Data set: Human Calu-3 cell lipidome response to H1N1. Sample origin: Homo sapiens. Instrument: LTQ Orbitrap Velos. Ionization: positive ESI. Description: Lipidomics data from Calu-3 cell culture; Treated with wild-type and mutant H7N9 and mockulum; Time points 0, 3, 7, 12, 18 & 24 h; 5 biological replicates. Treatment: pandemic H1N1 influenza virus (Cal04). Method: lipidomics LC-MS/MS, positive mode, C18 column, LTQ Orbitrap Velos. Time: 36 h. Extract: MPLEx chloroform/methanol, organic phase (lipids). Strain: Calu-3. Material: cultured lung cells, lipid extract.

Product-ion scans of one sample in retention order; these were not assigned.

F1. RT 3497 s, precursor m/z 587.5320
131.055 / 8, 149.137 / 16, 165.109 / 9, 177.084 / 10, 223.172 / 14, 247.086 / 16, 263.207 / 10, 265.267 / 20, 271.267 / 11, 283.335 / 10, 287.273 / 44, 305.306 / 45, 306.330 / 25, 336.330 / 10, 347.427 / 9, 399.922 / 11, 443.941 / 8, 485.526 / 13, 496.491 / 17, 542.005 / 32, 569.742 / 82, 570.586 / 100

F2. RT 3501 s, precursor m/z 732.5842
179.047 / 8, 184.066 / 69, 235.206 / 9, 299.947 / 15, 302.271 / 9, 440.843 / 21, 463.266 / 38, 464.171 / 100, 465.353 / 62, 482.347 / 17, 582.503 / 29, 587.937 / 20, 634.607 / 42, 668.118 / 23

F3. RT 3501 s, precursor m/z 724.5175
93.069 / 6, 95.084 / 13, 97.064 / 7, 97.100 / 7, 107.084 / 7, 109.100 / 9, 120.965 / 55, 121.100 / 10, 135.115 / 10, 145.996 / 7, 164.006 / 40, 176.990 / 5, 184.071 / 100, 185.075 / 38, 186.075 / 37, 187.079 / 7, 279.265 / 23, 417.232 / 5, 441.232 / 14, 561.516 / 5, 583.498 / 5, 681.474 / 6

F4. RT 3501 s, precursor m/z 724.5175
162.194 / 10, 176.962 / 8, 185.210 / 16, 186.230 / 15, 267.215 / 17, 429.202 / 14, 510.728 / 5, 561.750 / 18, 636.858 / 4, 681.600 / 100, 682.657 / 46, 687.591 / 17, 695.695 / 30

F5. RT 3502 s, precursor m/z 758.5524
184.075 / 12, 294.301 / 100, 295.324 / 30, 416.330 / 5, 612.580 / 6, 613.720 / 6, 617.665 / 5, 634.549 / 18, 635.586 / 11, 661.044 / 5, 716.575 / 6

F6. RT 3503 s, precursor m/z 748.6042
184.031 / 100, 185.035 / 30, 186.032 / 12

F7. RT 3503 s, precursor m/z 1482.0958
340.386 / 13, 407.172 / 10, 614.702 / 14, 630.731 / 15, 720.709 / 48, 721.733 / 38, 734.800 / 40, 735.689 / 100, 746.822 / 69, 747.713 / 82, 748.858 / 9, 760.646 / 66, 761.718 / 37, 762.801 / 21, 763.845 / 10, 918.030 / 10, 930.723 / 17, 1116.976 / 18, 1288.948 / 19, 1319.710 / 11, 1423.427 / 32, 1482.076 / 23

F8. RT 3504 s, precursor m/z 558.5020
359.355 / 100, 393.809 / 92

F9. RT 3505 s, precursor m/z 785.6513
184.028 / 100, 185.065 / 4, 726.638 / 28, 767.635 / 12

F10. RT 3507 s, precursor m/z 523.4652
95.084 / 100, 97.100 / 24, 109.100 / 68, 111.116 / 16, 123.115 / 35, 137.131 / 18, 151.146 / 5, 193.193 / 4, 211.203 / 20, 221.224 / 5, 239.234 / 12, 523.465 / 73

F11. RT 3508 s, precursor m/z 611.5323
171.091 / 7, 203.147 / 10, 267.249 / 6, 269.257 / 18, 283.271 / 7, 284.260 / 15, 285.230 / 28, 289.273 / 7, 299.336 / 10, 303.211 / 8, 305.336 / 9, 307.289 / 100, 327.307 / 6, 355.108 / 15, 356.195 / 6, 409.361 / 6, 427.396 / 8, 463.388 / 6, 519.508 / 37, 537.528 / 22, 575.514 / 7, 593.667 / 60

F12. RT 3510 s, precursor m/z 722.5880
184.071 / 100, 185.075 / 24, 186.075 / 10

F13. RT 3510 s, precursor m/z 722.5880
184.063 / 100, 185.132 / 29, 186.042 / 28, 240.755 / 4, 440.789 / 5, 473.473 / 4, 559.368 / 4

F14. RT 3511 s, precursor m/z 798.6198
183.975 / 100, 184.979 / 23, 186.097 / 10, 657.636 / 17, 739.710 / 11, 755.668 / 13

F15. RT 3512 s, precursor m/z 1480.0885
361.261 / 6, 390.243 / 5, 392.234 / 17, 587.612 / 7, 706.455 / 5, 720.691 / 41, 721.694 / 5, 722.711 / 8, 728.574 / 18, 732.706 / 12, 733.540 / 15, 734.660 / 86, 746.703 / 100, 747.691 / 19, 748.687 / 20, 752.570 / 50, 758.554 / 5, 760.653 / 47, 762.752 / 5, 774.729 / 5, 778.777 / 9, 1421.221 / 6

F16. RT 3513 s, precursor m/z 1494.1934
720.645 / 9, 721.622 / 10, 746.672 / 86, 747.640 / 100, 748.620 / 20, 760.633 / 12, 761.623 / 16, 772.661 / 10, 773.670 / 11, 929.687 / 7, 930.687 / 9, 1434.206 / 6

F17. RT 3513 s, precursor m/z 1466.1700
719.901 / 6, 720.646 / 83, 721.639 / 38, 734.715 / 12, 735.647 / 6, 746.621 / 100, 747.654 / 44, 760.698 / 14, 761.714 / 7, 903.803 / 7, 929.755 / 8, 930.768 / 5, 1408.212 / 4

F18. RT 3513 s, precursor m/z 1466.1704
720.653 / 87, 721.654 / 5, 734.665 / 10, 746.016 / 5, 746.681 / 100, 747.664 / 8, 760.714 / 15, 903.694 / 9, 929.701 / 7, 1407.214 / 7

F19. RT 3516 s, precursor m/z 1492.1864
720.666 / 12, 744.750 / 4, 745.703 / 5, 746.663 / 100, 747.716 / 8, 760.674 / 17, 772.696 / 14, 929.761 / 9, 1433.138 / 5

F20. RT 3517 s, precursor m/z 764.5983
167.076 / 10, 183.986 / 100, 185.054 / 69, 186.156 / 11, 468.329 / 6, 602.610 / 11, 699.971 / 8, 746.787 / 7, 756.662 / 14

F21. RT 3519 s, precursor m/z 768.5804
146.980 / 23, 184.071 / 42, 563.532 / 31, 585.514 / 15, 709.506 / 100, 768.578 / 28

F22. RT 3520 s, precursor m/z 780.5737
394.370 / 7, 491.514 / 6, 600.714 / 100, 602.594 / 21, 618.646 / 61, 721.667 / 60, 737.641 / 5, 750.871 / 5, 769.214 / 5

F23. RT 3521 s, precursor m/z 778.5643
91.053 / 6, 93.069 / 7, 95.084 / 6, 105.069 / 5, 107.084 / 6, 119.084 / 7, 121.100 / 6, 131.084 / 4, 133.100 / 5, 294.312 / 15, 361.270 / 12, 387.285 / 100, 389.299 / 4, 392.287 / 21

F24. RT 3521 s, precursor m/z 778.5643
361.386 / 5, 387.287 / 46, 390.325 / 4, 392.308 / 100, 418.298 / 29, 637.614 / 12, 760.615 / 30

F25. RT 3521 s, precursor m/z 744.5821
184.065 / 100, 348.457 / 7, 379.595 / 5, 462.346 / 15, 692.919 / 8

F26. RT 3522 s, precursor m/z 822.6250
183.991 / 100, 639.740 / 5, 763.642 / 11

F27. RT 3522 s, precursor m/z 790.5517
184.054 / 100, 185.068 / 27, 186.091 / 10, 343.148 / 10, 406.403 / 12, 464.440 / 4, 479.187 / 5, 486.558 / 4, 497.244 / 7, 504.429 / 5, 587.603 / 9, 605.739 / 13, 606.602 / 6, 667.565 / 9, 731.576 / 6, 747.590 / 52

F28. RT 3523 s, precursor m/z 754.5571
91.053 / 18, 93.069 / 13, 95.085 / 19, 105.069 / 16, 107.084 / 12, 119.084 / 26, 120.088 / 11, 121.100 / 14, 129.053 / 19, 131.084 / 15, 133.100 / 17, 203.177 / 24, 204.180 / 17, 294.312 / 25, 295.315 / 25, 361.269 / 58, 362.273 / 100, 363.276 / 58, 365.301 / 18, 392.288 / 26, 393.291 / 40, 394.294 / 23

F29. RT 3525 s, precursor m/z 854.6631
183.951 / 8, 464.390 / 10, 518.524 / 20, 592.688 / 5, 593.778 / 6, 669.541 / 6, 671.655 / 67, 691.358 / 8, 713.567 / 21, 750.785 / 7, 792.934 / 17, 795.578 / 100, 796.732 / 38, 835.569 / 20

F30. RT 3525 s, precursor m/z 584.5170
152.102 / 16, 175.830 / 23, 265.242 / 87, 351.278 / 100

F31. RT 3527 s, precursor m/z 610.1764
149.043 / 20, 221.082 / 32, 239.092 / 14, 266.996 / 7, 281.048 / 18, 285.006 / 34, 299.058 / 20, 344.972 / 6, 355.066 / 100, 400.980 / 15, 415.032 / 9, 418.990 / 7

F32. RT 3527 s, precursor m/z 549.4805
93.069 / 5, 95.085 / 49, 97.100 / 23, 107.084 / 6, 109.100 / 33, 111.116 / 12, 121.100 / 18, 123.116 / 21, 135.115 / 20, 137.131 / 10, 139.110 / 3, 149.131 / 9, 151.146 / 5, 163.146 / 3, 211.203 / 9, 219.208 / 5, 237.219 / 9, 239.234 / 6, 247.239 / 4, 264.265 / 4, 265.250 / 10, 549.481 / 100

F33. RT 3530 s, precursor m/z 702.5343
339.306 / 28, 364.269 / 100, 392.340 / 9, 684.633 / 14

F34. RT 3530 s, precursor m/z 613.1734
149.043 / 26, 221.081 / 34, 222.082 / 23, 223.077 / 18, 239.092 / 12, 281.049 / 12, 282.048 / 15, 283.044 / 15, 285.006 / 21, 286.006 / 21, 287.003 / 24, 288.004 / 11, 299.058 / 11, 300.058 / 11, 301.056 / 15, 355.065 / 40, 356.066 / 80, 357.063 / 93, 358.064 / 100, 402.977 / 11, 403.976 / 17, 418.031 / 11

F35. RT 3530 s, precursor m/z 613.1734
221.203 / 6, 262.122 / 19, 309.259 / 7, 355.123 / 22, 356.074 / 50, 357.074 / 66, 358.028 / 100, 371.311 / 12, 373.234 / 5, 388.189 / 8, 492.223 / 10, 579.139 / 14, 586.294 / 4, 594.628 / 5, 596.334 / 5

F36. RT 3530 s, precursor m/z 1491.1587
718.691 / 14, 720.648 / 31, 721.766 / 6, 744.638 / 64, 745.732 / 13, 746.642 / 100, 747.685 / 17, 758.637 / 9, 760.747 / 11, 770.626 / 23, 771.600 / 7, 772.623 / 31, 773.672 / 5, 927.659 / 9, 929.735 / 5, 1431.210 / 8

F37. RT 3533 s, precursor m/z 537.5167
113.136 / 10, 127.135 / 6, 141.081 / 15, 151.058 / 7, 155.178 / 29, 165.169 / 5, 183.211 / 9, 225.114 / 29, 239.152 / 14, 280.124 / 6, 281.261 / 100, 297.304 / 22, 453.842 / 5

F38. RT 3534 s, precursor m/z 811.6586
184.002 / 11, 543.259 / 5, 627.578 / 6, 628.663 / 24, 751.652 / 9, 752.627 / 100

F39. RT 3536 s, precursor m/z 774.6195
184.014 / 100, 185.025 / 33, 186.024 / 8, 633.593 / 7, 731.576 / 36

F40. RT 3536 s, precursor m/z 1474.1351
392.398 / 17, 579.621 / 26, 580.635 / 17, 587.699 / 17, 605.647 / 100, 630.668 / 12, 720.664 / 13, 728.498 / 46, 745.123 / 10, 746.730 / 66, 753.734 / 20, 770.727 / 12, 887.715 / 6, 896.494 / 5, 953.621 / 11, 972.741 / 12, 997.120 / 12, 1311.160 / 9, 1360.245 / 6, 1398.101 / 5

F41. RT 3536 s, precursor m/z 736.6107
146.980 / 4, 184.071 / 100, 185.075 / 24, 186.075 / 11

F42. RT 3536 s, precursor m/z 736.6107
165.970 / 6, 184.104 / 36, 185.031 / 11, 295.233 / 14, 375.792 / 5, 448.503 / 10, 478.504 / 11, 525.642 / 4, 589.799 / 10, 590.581 / 56, 606.339 / 6, 611.586 / 61, 612.554 / 100, 650.615 / 5, 707.880 / 18

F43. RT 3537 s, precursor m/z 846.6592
184.019 / 61, 454.433 / 5, 465.286 / 9, 564.362 / 17, 565.624 / 5, 576.594 / 5, 580.579 / 10, 581.226 / 7, 582.532 / 8, 646.442 / 4, 662.683 / 6, 705.549 / 7, 748.591 / 9, 786.694 / 19, 787.669 / 100, 795.002 / 6, 816.486 / 7

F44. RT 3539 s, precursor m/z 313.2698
95.085 / 61, 97.100 / 16, 103.074 / 11, 109.100 / 36, 111.116 / 5, 117.090 / 4, 123.116 / 16, 137.131 / 4, 239.233 / 4, 257.244 / 24, 313.270 / 100

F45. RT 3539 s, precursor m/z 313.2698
81.063 / 10, 83.093 / 8, 85.077 / 6, 95.070 / 16, 109.121 / 17, 123.086 / 13, 125.105 / 6, 137.162 / 7, 139.145 / 5, 165.216 / 6, 221.275 / 6, 239.191 / 77, 257.205 / 100

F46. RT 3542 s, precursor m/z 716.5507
95.085 / 4, 121.100 / 4, 135.115 / 4, 184.071 / 15, 280.297 / 10, 339.285 / 100, 378.273 / 16

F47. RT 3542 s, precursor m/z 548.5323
252.266 / 13, 264.265 / 100, 282.276 / 20

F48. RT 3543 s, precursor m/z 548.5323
96.086 / 6, 135.044 / 8, 190.115 / 7, 207.008 / 6, 239.022 / 13, 245.794 / 7, 264.307 / 92, 362.035 / 14, 464.261 / 9, 475.051 / 10, 483.724 / 6, 518.537 / 12, 529.712 / 45, 530.536 / 100

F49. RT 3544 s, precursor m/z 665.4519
439.199 / 4, 440.200 / 14, 441.205 / 13, 495.260 / 12, 496.263 / 80, 497.266 / 100, 552.324 / 26, 553.327 / 55, 609.390 / 16

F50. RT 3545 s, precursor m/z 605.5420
93.069 / 15, 95.085 / 100, 97.100 / 45, 107.084 / 14, 109.100 / 62, 111.116 / 21, 121.100 / 38, 123.115 / 25, 135.115 / 34, 137.131 / 10, 149.131 / 17, 151.146 / 6, 153.126 / 5, 163.146 / 5, 165.162 / 5, 247.239 / 7, 265.250 / 12, 605.543 / 20

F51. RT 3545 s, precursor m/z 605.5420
135.109 / 3, 137.051 / 2, 149.062 / 3, 151.068 / 3, 247.250 / 7, 249.228 / 3, 265.197 / 50, 266.211 / 7, 267.226 / 21, 293.297 / 2, 321.336 / 9, 531.551 / 10, 532.623 / 2, 549.531 / 2, 605.546 / 100

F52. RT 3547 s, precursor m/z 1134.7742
261.841 / 12, 282.338 / 9, 331.090 / 13, 384.694 / 32, 504.258 / 37, 589.556 / 31, 702.231 / 41, 721.997 / 11, 771.817 / 12, 838.422 / 13, 850.642 / 17, 875.893 / 17, 924.224 / 12, 948.417 / 7, 972.875 / 17, 989.695 / 32, 1009.087 / 27, 1051.695 / 20, 1116.903 / 100

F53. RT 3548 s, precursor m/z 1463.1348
692.243 / 6, 718.593 / 37, 719.741 / 12, 720.692 / 46, 721.526 / 4, 732.625 / 5, 744.604 / 28, 745.646 / 7, 746.612 / 100, 760.752 / 14, 772.895 / 4, 901.629 / 13, 903.679 / 5, 929.717 / 5, 1405.340 / 4

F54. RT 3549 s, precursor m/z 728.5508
95.085 / 7, 109.100 / 5, 294.312 / 7, 337.270 / 100, 339.285 / 28, 364.257 / 6, 365.301 / 22, 390.272 / 4, 392.288 / 18

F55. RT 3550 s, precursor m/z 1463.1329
488.304 / 17, 605.696 / 68, 606.798 / 47, 618.736 / 20, 692.628 / 31, 717.780 / 29, 718.716 / 84, 719.568 / 16, 721.002 / 14, 743.791 / 13, 744.565 / 83, 745.990 / 18, 746.744 / 100, 747.661 / 97, 758.874 / 71, 771.482 / 39, 774.039 / 54, 900.966 / 16, 984.042 / 58, 1322.376 / 23, 1340.916 / 14, 1454.550 / 46

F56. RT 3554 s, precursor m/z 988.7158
268.042 / 8, 540.085 / 7, 596.876 / 9, 629.756 / 6, 706.384 / 24, 736.604 / 30, 800.753 / 34, 814.666 / 13, 826.887 / 100, 843.844 / 8, 862.937 / 21, 970.861 / 22

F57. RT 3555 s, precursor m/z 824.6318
183.972 / 100, 184.976 / 23, 185.949 / 12, 639.667 / 4, 765.571 / 4

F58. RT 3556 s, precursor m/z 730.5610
97.100 / 4, 111.116 / 5, 184.071 / 100, 337.270 / 31, 338.273 / 52, 339.276 / 34, 340.289 / 20, 341.293 / 9, 364.259 / 5, 365.301 / 15, 366.304 / 29, 367.307 / 14, 391.276 / 5, 392.287 / 9, 393.291 / 8, 394.295 / 5, 589.548 / 66, 605.518 / 7, 606.524 / 4, 712.540 / 4, 730.571 / 5

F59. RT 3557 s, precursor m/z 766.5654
91.053 / 6, 93.069 / 9, 95.085 / 10, 105.069 / 4, 107.084 / 6, 109.100 / 5, 119.084 / 7, 121.100 / 7, 124.998 / 6, 133.100 / 5, 135.115 / 4, 146.980 / 14, 184.071 / 100, 185.075 / 10, 186.075 / 9, 280.297 / 16, 308.326 / 4, 378.273 / 7, 389.300 / 25

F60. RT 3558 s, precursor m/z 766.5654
184.061 / 15, 264.331 / 6, 345.144 / 6, 377.722 / 7, 378.335 / 6, 397.863 / 6, 418.255 / 10, 426.289 / 6, 585.682 / 23, 586.657 / 100, 588.710 / 16, 603.702 / 6, 604.661 / 31, 625.614 / 12, 668.652 / 8, 707.529 / 37, 723.430 / 22

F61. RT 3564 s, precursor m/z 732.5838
165.919 / 8, 184.084 / 100, 263.264 / 5, 266.249 / 9, 609.670 / 8, 633.565 / 5, 634.632 / 23, 714.594 / 11

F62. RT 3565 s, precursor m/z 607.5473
135.089 / 11, 136.121 / 6, 149.135 / 6, 179.176 / 4, 247.231 / 14, 248.240 / 21, 249.308 / 24, 250.225 / 6, 265.227 / 47, 266.258 / 100, 267.225 / 67, 268.210 / 45, 269.263 / 13, 321.322 / 13, 322.355 / 17, 323.332 / 14, 324.393 / 4, 532.358 / 10, 533.616 / 25, 551.556 / 16

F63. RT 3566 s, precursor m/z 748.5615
184.042 / 32, 185.011 / 10, 605.644 / 9, 606.609 / 12, 607.588 / 100
